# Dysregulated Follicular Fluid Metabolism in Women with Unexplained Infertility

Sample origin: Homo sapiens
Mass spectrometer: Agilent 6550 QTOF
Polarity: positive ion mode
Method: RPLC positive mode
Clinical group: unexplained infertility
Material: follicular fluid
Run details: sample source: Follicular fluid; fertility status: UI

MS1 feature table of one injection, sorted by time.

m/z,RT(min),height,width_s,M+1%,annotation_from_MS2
480.4369,10.36,2.6e4,18,-,
366.3703,10.36,2.5e4,20,-,
626.5304,10.36,2.1e4,15,41,
245.2249,10.36,2.0e4,23,-,
610.5009,10.36,1.8e4,23,-,
417.3692,10.36,1.7e4,30,31,
589.4408,10.36,1.7e4,23,-,
484.4320,10.36,1.6e4,26,40,
297.2393,10.36,1.6e4,23,-,
549.4496,10.36,1.4e4,24,-,
642.5642,10.41,8.2e5,18,42,
585.2684,10.41,5.9e5,26,35,
299.1380,10.41,5.1e5,26,18,
369.3495,10.41,2.0e5,21,27,C27H45+
619.4884,10.41,1.7e5,18,-,
614.5318,10.41,1.2e5,24,36,
577.4789,10.41,7.4e4,24,43,
281.2455,10.41,6.1e4,18,20,
579.4933,10.41,5.2e4,21,39,
594.5017,10.41,4.0e4,17,-,
628.5463,10.41,4.0e4,18,38,
263.2353,10.41,4.0e4,20,19,
251.1990,10.41,2.7e4,24,-,
573.4465,10.41,2.6e4,21,41,
557.4531,10.41,2.3e4,21,-,
615.4548,10.41,2.0e4,24,-,
482.4523,10.41,1.9e4,21,34,
327.2504,10.41,1.8e4,24,-,
588.5139,10.41,1.8e4,24,39,
790.5198,10.41,1.5e4,15,43,
419.3843,10.41,1.4e4,30,31,
105.0691,10.41,1.4e4,48,-,
596.5210,10.46,1.5e5,17,39,
620.5187,10.46,1.5e5,24,34,
385.3440,10.46,1.0e5,17,30,
279.2303,10.46,8.2e4,26,18,
559.4678,10.46,5.3e4,21,36,
647.5080,10.46,5.3e4,20,38,
575.4642,10.46,5.1e4,21,-,
591.4560,10.46,4.4e4,26,-,
